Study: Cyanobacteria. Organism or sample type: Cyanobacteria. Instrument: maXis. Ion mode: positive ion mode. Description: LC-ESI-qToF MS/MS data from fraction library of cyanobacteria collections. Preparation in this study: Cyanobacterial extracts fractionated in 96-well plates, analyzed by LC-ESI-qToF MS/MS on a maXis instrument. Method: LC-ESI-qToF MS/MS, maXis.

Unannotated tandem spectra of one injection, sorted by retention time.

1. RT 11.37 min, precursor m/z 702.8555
           mz  norm. int. %
      158.966            17
      197.187             8
      226.951           100
      230.256             7
      257.103            15
      273.114             7
      298.311             7
      362.924            31
      364.929             8
      366.916             6
      430.914            27
      431.911            11
      498.898             8
      531.092             6
      544.363             6
      566.901            10
      567.886            11
      634.877             9

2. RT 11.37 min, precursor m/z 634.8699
           mz  norm. int. %
      139.134             9
      158.965            47
      159.964             9
      164.021            10
      173.115            10
      226.950           100
      294.937            23
      362.925            87
      415.188            10
      430.913            56
      431.918            13
      456.329            10
      483.240             9
      498.900            19
      569.315            22
      591.534            10
      592.629             9
      632.613            11

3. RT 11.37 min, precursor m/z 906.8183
           mz  norm. int. %
      150.133            10
      158.964            16
      226.951           100
      227.952            21
      228.956            11
      257.107            10
      362.927            16
      363.926            11
      430.915            28
      494.567            15
      495.570            13
      498.901            27
      520.243            10
      634.863            17
      702.859            16
      770.849            21
      903.567            22
      904.568            26

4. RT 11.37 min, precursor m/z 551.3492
           mz  norm. int. %
      105.067            10
      139.134            10
      140.141            15
      226.950            15
      259.121            10
      271.147            11
      278.119            10
      298.301            11
      298.342            18
      459.293            13
      464.518            11
      481.261            28
      508.550            10
      509.546            13
      512.244            19
      549.332            15
      549.414            11
      551.354           100

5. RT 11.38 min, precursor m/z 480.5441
           mz  norm. int. %
      107.969             4
      160.118             4
      162.022             4
      167.996             5
      168.995             5
      242.286             4
      256.259             4
      308.183             5
      312.080             4
      333.118             5
      349.234             5
      401.102             4
      411.228             5
      423.010             6
      441.302            27
      464.453             4
      465.450             5
      480.546           100

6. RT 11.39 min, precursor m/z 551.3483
           mz  norm. int. %
      129.992             6
      140.141             7
      156.142             6
      224.099             7
      226.950             9
      243.943             7
      276.909             6
      399.219             7
      481.259            21
      482.272            11
      510.248            10
      511.241             6
      512.253             8
      512.790             6
      548.572             6
      548.863             6
      549.375             7
      551.356           100

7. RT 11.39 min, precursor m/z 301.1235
           mz  norm. int. %
      177.118             7
      257.059             5
      277.071             7
      283.203            10
      285.179             6
      299.119             6
      299.155             6
      299.232             6
      301.126           100

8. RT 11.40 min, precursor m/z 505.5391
           mz  norm. int. %
      172.115            40
      184.890            32
      226.950            27
      242.292            22
      255.294            23
      256.298            29
      268.027            22
      300.003            33
      305.165            22
      318.006            67
      437.237            49
      441.293            43
      459.212            22
      468.182            32
      469.313            30
      502.338            25
      503.284            38
      505.544           100

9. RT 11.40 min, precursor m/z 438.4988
           mz  norm. int. %
      132.988             2
      200.952             2
      212.238             2
      214.250             2
      243.119             2
      244.291             2
      264.097             2
      265.964             2
      284.294             3
      301.167             2
      304.200             2
      305.965             2
      321.865             2
      329.250             2
      407.789             2
      435.439             2
      436.194             2
      438.504           100

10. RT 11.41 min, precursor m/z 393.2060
           mz  norm. int. %
      149.024             3
      158.967             6
      188.973             3
      195.058             4
      226.950             5
      257.068             3
      309.873             4
      331.239             3
      352.346             3
      372.990             3
      390.815             3
      391.122             4
      391.166             8
      393.209           100

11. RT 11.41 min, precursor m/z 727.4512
           mz  norm. int. %
      158.964            13
      209.043             6
      226.953            17
      252.878             6
      301.205             6
      398.837             6
      409.140             7
      430.935             8
      473.387             6
      524.809             6
      592.852             7
      606.898             6
      661.457             7
      685.431            35
      686.436            20
      687.431             8
      725.490             6
      727.460           100

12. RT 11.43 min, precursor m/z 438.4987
           mz  norm. int. %
      111.055             2
      186.228             2
      187.093             2
      214.250             2
      256.052             2
      261.136             2
      265.168             2
      279.811             2
      284.148             2
      284.300             2
      300.967             3
      305.159             2
      371.159             2
      372.181             2
      399.438             2
      435.250             2
      435.356             2
      438.504           100

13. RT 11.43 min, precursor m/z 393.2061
           mz  norm. int. %
      120.005             3
      129.990             4
      136.109             3
      149.026             4
      158.962             3
      191.140             3
      226.952             5
      227.955             3
      257.062             3
      282.320             4
      309.103             3
      317.212             5
      356.411             4
      391.198             5
      391.232             2
      393.209           100

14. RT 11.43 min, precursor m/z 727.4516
           mz  norm. int. %
      226.952            24
      239.965             7
      289.913             7
      306.171             7
      309.218             7
      341.101             7
      454.003             7
      483.258             8
      488.324            10
      592.806            11
      657.365            14
      668.611             7
      685.432            42
      686.439            19
      725.445             7
      725.486             7
      725.570             8
      727.458           100

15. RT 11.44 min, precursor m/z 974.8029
           mz  norm. int. %
      151.113            14
      158.963            15
      226.952           100
      265.962            13
      294.939            24
      302.145            12
      362.926            31
      378.301            15
      420.892            14
      423.976            12
      430.912            32
      441.297            15
      566.901            16
      702.863            18
      703.854            12
      770.848            19
      815.869            13
      838.845            18

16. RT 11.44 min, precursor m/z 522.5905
           mz  norm. int. %
      159.117            10
      173.078             9
      173.126            12
      184.886            21
      240.270             9
      252.878            10
      271.282            10
      312.329            11
      340.183            10
      439.255            10
      451.222            10
      454.270            15
      455.312            22
      519.377            10
      520.322            13
      520.382            12
      520.583            28
      522.596           100

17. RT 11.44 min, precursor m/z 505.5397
           mz  norm. int. %
      171.011            18
      172.114            25
      184.919            22
      185.890            19
      189.014            18
      232.994            19
      242.289            20
      254.151            23
      270.306            21
      308.323            19
      318.009            29
      320.856            18
      347.166            22
      354.228            25
      441.305            31
      503.282            45
      503.382            21
      505.544           100

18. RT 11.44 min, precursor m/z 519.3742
           mz  norm. int. %
      142.162            29
      226.950            23
      245.112            30
      266.287            25
      286.191            25
      339.193            41
      382.956            24
      385.178            25
      385.229            26
      438.497            25
      441.291            44
      485.288            31
      485.777            29
      512.313            24
      517.191            29
      517.221            25
      517.294            53
      517.374           100

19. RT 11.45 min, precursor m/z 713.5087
           mz  norm. int. %
      104.998            14
      129.990            11
      158.962            17
      226.952            28
      265.956            10
      285.858             9
      292.868            10
      297.206            10
      300.967            11
      306.896             9
      317.212             9
      427.869            11
      469.335            10
      513.417            11
      640.414            11
      710.448            15
      711.425            38
      713.516           100

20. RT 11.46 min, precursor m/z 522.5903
           mz  norm. int. %
      195.142            11
      221.136            12
      236.051            12
      253.869            12
      254.292            14
      268.303            11
      270.277            20
      270.892            12
      282.303            11
      284.289            15
      285.306            12
      320.868            14
      455.313            26
      519.330            14
      520.323            16
      520.382            23
      520.585            28
      522.593           100

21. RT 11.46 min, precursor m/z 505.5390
           mz  norm. int. %
      133.091            29
      172.113            32
      181.927            28
      200.110            27
      254.135            43
      256.297            38
      299.994            36
      318.005            31
      320.863            30
      326.879            28
      332.904            28
      355.221            28
      419.371            26
      435.526            30
      437.234           100
      441.295            42
      503.282            61
      503.822            42

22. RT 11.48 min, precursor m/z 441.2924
           mz  norm. int. %
      157.086             5
      215.094             5
      217.109             5
      243.287            12
      275.104             5
      282.309             5
      284.289             5
      371.161             9
      394.881             5
      395.190             6
      438.240             5
      438.258             5
      438.337             5
      438.503            87
      439.246             5
      439.289             8
      439.506            65
      441.296           100

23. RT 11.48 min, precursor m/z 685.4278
           mz  norm. int. %
      156.137             5
      156.159             4
      197.976             4
      209.115             5
      226.950            15
      242.927             4
      247.217             5
      375.292             5
      379.919             5
      385.163             5
      447.918             4
      573.491             5
      600.264             4
      617.442             4
      682.457             4
      682.553             7
      683.434           100
      685.436            63

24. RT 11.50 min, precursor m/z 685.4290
           mz  norm. int. %
      158.969             6
      209.037             5
      226.950             8
      243.129             5
      253.074             4
      320.862             4
      325.068             4
      362.927             7
      379.920             4
      403.309             5
      405.198             5
      467.301             4
      496.268             5
      498.907             5
      597.337             8
      681.419             6
      683.431            63
      685.433           100

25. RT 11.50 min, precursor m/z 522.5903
           mz  norm. int. %
      147.082            12
      182.889            12
      185.889            12
      252.884            22
      254.287            21
      268.917            12
      318.003            12
      320.867            19
      330.855            12
      368.120            16
      388.842            20
      388.952            13
      402.371            14
      439.134            12
      455.315            20
      478.527            13
      520.577            34
      522.591           100

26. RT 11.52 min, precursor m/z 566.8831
           mz  norm. int. %
      108.079            10
      158.965            39
      211.146            11
      226.952           100
      228.954            10
      292.966            11
      294.940            20
      298.304             9
      362.926            63
      430.914            30
      431.919            13
      459.945            10
      488.455             9
      522.555            18
      560.715            14
      564.605            21
      565.287             9
      565.344            29

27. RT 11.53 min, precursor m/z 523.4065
           mz  norm. int. %
      122.092            16
      169.003            16
      184.886            23
      226.956            19
      245.078            15
      257.272            14
      282.321            17
      316.182            15
      320.857            19
      351.200            17
      369.122            16
      372.110            15
      455.304            29
      478.536            15
      503.598            17
      520.563            15
      521.343            16
      523.412           100

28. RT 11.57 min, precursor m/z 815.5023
           mz  norm. int. %
      158.968            74
      163.001            53
      173.123            44
      189.092            62
      200.862            40
      217.112            52
      226.950           100
      270.975            61
      340.168            40
      369.157            52
      406.961            57
      430.914            58
      474.843            40
      479.695            51
      498.934            42
      513.020            40
      548.415            43
      813.511            76

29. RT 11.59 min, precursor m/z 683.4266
           mz  norm. int. %
      165.014             4
      173.152             4
      249.104             5
      297.240             4
      310.974             5
      430.099             5
      447.898             5
      479.520             4
      497.371             5
      597.332             4
      605.893             5
      613.327             6
      614.337             6
      621.485             5
      634.880             5
      680.430             6
      681.426             6
      683.432           100

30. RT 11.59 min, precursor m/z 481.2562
           mz  norm. int. %
      121.062             5
      209.037             6
      226.949             8
      239.195             5
      243.945             5
      256.300             5
      335.144             6
      342.282             6
      350.243             8
      393.206             6
      435.235             6
      437.413             6
      441.299            18
      442.305             9
      451.259             6
      455.178             7
      479.248            13
      481.262           100
